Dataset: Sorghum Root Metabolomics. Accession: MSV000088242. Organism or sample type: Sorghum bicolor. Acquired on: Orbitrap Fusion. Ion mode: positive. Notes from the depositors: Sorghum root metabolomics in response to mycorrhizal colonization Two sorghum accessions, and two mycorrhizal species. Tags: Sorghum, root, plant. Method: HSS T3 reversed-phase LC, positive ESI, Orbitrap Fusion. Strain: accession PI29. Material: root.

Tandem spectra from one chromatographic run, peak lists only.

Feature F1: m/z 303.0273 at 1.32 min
157.1778 = 21,
190.0045 = 55,
190.9883 = 273,
200.9719 = 25,
218.9588 = 40,
218.9832 = 999,
227.1813 = 25,
233.0103 = 368

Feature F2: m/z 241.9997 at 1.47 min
134.9984 = 109,
153.0089 = 100,
162.9933 = 275,
172.9784 = 26,
190.9883 = 999,
200.9730 = 27,
218.9832 = 954,
231.9691 = 20

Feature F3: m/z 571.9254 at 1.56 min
200.0404 = 140,
216.0144 = 999,
231.9886 = 201,
237.9972 = 40,
253.9706 = 79,
256.0067 = 33,
305.9842 = 75,
321.9573 = 41

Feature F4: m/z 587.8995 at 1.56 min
200.0404 = 55,
216.0143 = 999,
231.9883 = 465,
237.9963 = 21,
253.9701 = 128,
305.9841 = 44,
321.9577 = 70

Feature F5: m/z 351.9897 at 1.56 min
131.2560 = 21,
173.3040 = 26,
173.4990 = 78,
173.5168 = 122,
200.0404 = 305,
216.0144 = 999,
264.1086 = 25

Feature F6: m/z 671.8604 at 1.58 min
122.9239 = 76,
200.0390 = 34,
216.0143 = 999,
231.9883 = 720,
253.9699 = 172,
297.1881 = 22,
305.9843 = 55,
321.9583 = 155,
337.9297 = 53,
402.2462 = 22

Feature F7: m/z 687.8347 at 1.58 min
113.1478 = 24,
122.9243 = 78,
206.8864 = 28,
210.2211 = 30,
212.8417 = 41,
216.0142 = 840,
216.0513 = 28,
231.9883 = 999,
232.0139 = 57,
253.9701 = 262,
269.9452 = 88,
299.9735 = 32,
318.9855 = 29,
321.9579 = 171,
337.9316 = 93

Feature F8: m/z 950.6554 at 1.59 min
97.0213 = 46,
122.9241 = 783,
190.9116 = 436,
206.8856 = 505,
208.8832 = 62,
216.0142 = 79,
231.9887 = 83,
242.9252 = 69,
258.8991 = 532,
274.8731 = 999,
290.8462 = 124

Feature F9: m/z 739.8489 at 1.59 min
122.9241 = 232,
172.0480 = 47,
190.9120 = 39,
200.0403 = 41,
206.8856 = 129,
212.8426 = 59,
216.0143 = 999,
231.9884 = 573,
253.9700 = 171,
274.8722 = 92,
283.9979 = 43,
305.9832 = 85,
321.9579 = 282,
337.9333 = 51

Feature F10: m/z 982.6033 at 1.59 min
107.0435 = 56,
122.9241 = 755,
148.9543 = 49,
190.9118 = 345,
206.8857 = 783,
231.9886 = 93,
258.8997 = 268,
274.8399 = 51,
274.8733 = 999,
290.8471 = 285,
368.8762 = 57,
486.4350 = 56,
682.7768 = 51

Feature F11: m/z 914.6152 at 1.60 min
122.9240 = 694,
140.9203 = 37,
190.9116 = 324,
206.8855 = 999,
223.0247 = 56,
231.9881 = 51,
258.9003 = 109,
274.8730 = 686,
290.8472 = 253,
592.6962 = 41,
797.6187 = 39,
839.8735 = 38

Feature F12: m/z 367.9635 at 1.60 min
105.2532 = 31,
147.5389 = 29,
173.5072 = 215,
200.0412 = 63,
216.0145 = 999,
231.9887 = 360

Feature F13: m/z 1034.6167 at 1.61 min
122.9240 = 669,
124.9224 = 70,
190.9118 = 343,
206.8855 = 500,
208.8852 = 52,
216.0132 = 44,
231.9874 = 61,
251.0315 = 41,
258.8990 = 400,
274.8733 = 999,
276.8718 = 78,
290.8466 = 289,
292.8456 = 49,
342.8636 = 46,
410.8474 = 73,
713.5829 = 50,
908.2709 = 49

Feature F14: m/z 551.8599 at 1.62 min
216.0144 = 237,
231.9884 = 999,
253.9702 = 86,
269.9439 = 84

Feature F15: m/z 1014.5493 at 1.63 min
91.1287 = 56,
122.9247 = 137,
192.9997 = 246,
203.1208 = 54,
206.8869 = 233,
208.9733 = 999,
210.9715 = 171,
231.9923 = 60,
274.8738 = 93,
290.8489 = 96,
292.9370 = 71,
357.4396 = 53,
363.0095 = 152,
384.9911 = 86,
400.9666 = 75,
871.9160 = 63

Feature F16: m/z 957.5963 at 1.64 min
110.9013 = 49,
122.9241 = 53,
192.9983 = 287,
208.9722 = 999,
209.9753 = 51,
210.9703 = 130,
363.0060 = 85,
381.7090 = 48,
384.9908 = 61,
400.9645 = 88

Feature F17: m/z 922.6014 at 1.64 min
129.9019 = 46,
130.0263 = 44,
192.9985 = 408,
194.9959 = 71,
208.9722 = 999,
209.9742 = 65,
210.9707 = 142,
214.9709 = 43,
230.9554 = 51,
270.9705 = 44,
347.0347 = 140,
363.0095 = 153,
378.9806 = 69,
384.9878 = 117,
400.9654 = 86,
539.0210 = 64,
601.3411 = 52

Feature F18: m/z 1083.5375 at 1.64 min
169.9378 = 42,
192.9984 = 266,
208.9723 = 999,
209.9765 = 50,
210.9703 = 176,
363.0072 = 131,
369.0154 = 47,
378.9819 = 65,
384.9874 = 107,
386.9900 = 51,
400.9620 = 63,
416.9352 = 44,
640.1786 = 52,
851.9382 = 49

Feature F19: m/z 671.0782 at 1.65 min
177.0245 = 178,
192.9984 = 999,
208.9723 = 245,
210.9706 = 28,
331.0602 = 64,
347.0339 = 124,
369.0153 = 23

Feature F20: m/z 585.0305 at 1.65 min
177.0245 = 180,
192.9986 = 999,
208.9726 = 285,
307.7319 = 21,
331.0604 = 40,
347.0383 = 46,
369.0170 = 36,
471.7656 = 24,
553.6846 = 23

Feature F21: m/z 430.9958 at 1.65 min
145.1681 = 33,
177.0246 = 66,
191.9458 = 42,
192.9984 = 999,
208.9724 = 391,
230.9550 = 27,
240.0113 = 29

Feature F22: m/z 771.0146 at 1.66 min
192.9984 = 459,
207.0154 = 23,
208.9724 = 999,
209.9741 = 21,
210.9717 = 39,
222.9886 = 31,
329.0270 = 39,
344.9991 = 71,
347.0351 = 44,
363.0093 = 63,
413.6732 = 23,
450.2862 = 20,
588.2315 = 20,
618.9965 = 22

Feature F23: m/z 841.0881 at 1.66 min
177.0245 = 83,
192.9984 = 999,
194.9963 = 50,
208.9723 = 802,
210.9707 = 212,
329.0247 = 62,
331.0604 = 53,
344.9985 = 77,
346.9951 = 48,
347.0351 = 149,
363.0083 = 54,
369.0168 = 40,
384.9909 = 33

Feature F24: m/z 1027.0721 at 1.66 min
192.9985 = 490,
208.9724 = 999,
209.9756 = 33,
210.9707 = 118,
222.9887 = 30,
344.9988 = 78,
347.0348 = 89,
363.0086 = 156,
378.9837 = 24,
384.9900 = 40,
400.9640 = 27

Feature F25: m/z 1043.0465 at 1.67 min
109.9979 = 32,
110.0675 = 29,
121.9335 = 26,
175.0004 = 29,
192.9985 = 261,
207.0135 = 40,
208.0867 = 27,
208.9724 = 999,
208.9944 = 58,
209.9764 = 42,
210.9707 = 92,
222.9885 = 87,
224.9851 = 32,
259.0903 = 29,
344.9986 = 77,
347.0352 = 36,
363.0090 = 133,
378.9820 = 47,
401.9483 = 31,
569.0685 = 33,
575.0934 = 28,
767.4486 = 29,
803.8176 = 30

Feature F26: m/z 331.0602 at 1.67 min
108.0806 = 23,
117.9870 = 30,
152.0705 = 90,
159.0139 = 85,
159.9979 = 213,
177.0245 = 999,
184.1536 = 22,
189.0620 = 22

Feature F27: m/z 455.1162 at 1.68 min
85.8870 = 58,
86.9965 = 58,
452.8477 = 66,
455.1165 = 999

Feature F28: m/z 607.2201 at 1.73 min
87.0548 = 111,
116.0335 = 52,
133.0603 = 999,
155.0833 = 38

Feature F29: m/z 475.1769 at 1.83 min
87.0548 = 206,
116.0337 = 76,
133.0603 = 999,
224.9418 = 22

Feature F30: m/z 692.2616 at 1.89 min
86.9544 = 21,
136.0613 = 999,
268.1038 = 233,
581.4341 = 22

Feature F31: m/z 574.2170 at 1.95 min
102.0543 = 55,
104.0524 = 280,
133.0312 = 442,
150.0578 = 999,
160.1465 = 48,
294.7316 = 57,
322.2103 = 55

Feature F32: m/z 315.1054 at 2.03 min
107.0486 = 113,
136.9200 = 53,
206.9590 = 55,
240.1683 = 61,
266.0072 = 57,
315.1050 = 999

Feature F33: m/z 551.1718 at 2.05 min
87.0549 = 158,
116.0331 = 55,
133.0603 = 999,
360.2341 = 60

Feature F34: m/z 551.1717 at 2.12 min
87.0550 = 174,
133.0602 = 999,
365.7406 = 64,
471.7869 = 49

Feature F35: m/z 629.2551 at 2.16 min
146.0599 = 64,
159.0921 = 21,
188.0705 = 999,
205.0972 = 102

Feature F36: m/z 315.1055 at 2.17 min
99.0290 = 54,
107.0485 = 218,
113.8407 = 51,
191.8013 = 54,
315.1048 = 999

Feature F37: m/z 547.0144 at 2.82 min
140.0409 = 50,
142.0564 = 45,
173.0026 = 69,
216.9922 = 304,
235.0029 = 296,
239.0126 = 264,
257.0240 = 106,
264.9914 = 83,
267.0083 = 193,
283.0031 = 311,
285.0203 = 72,
292.9868 = 117,
299.0921 = 50,
301.0132 = 159,
310.9980 = 909,
329.0085 = 367,
336.9768 = 415,
354.9878 = 906,
372.9982 = 999

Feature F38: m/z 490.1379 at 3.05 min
134.0218 = 51,
145.0280 = 122,
177.0543 = 999,
180.0772 = 56,
263.7631 = 54

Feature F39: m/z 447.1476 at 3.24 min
119.0621 = 45,
237.0450 = 50,
272.1849 = 48,
285.0753 = 948,
315.1055 = 131,
399.1206 = 56,
447.1470 = 999

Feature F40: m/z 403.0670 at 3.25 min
181.0934 = 61,
201.0371 = 71,
225.0181 = 55,
241.0137 = 999
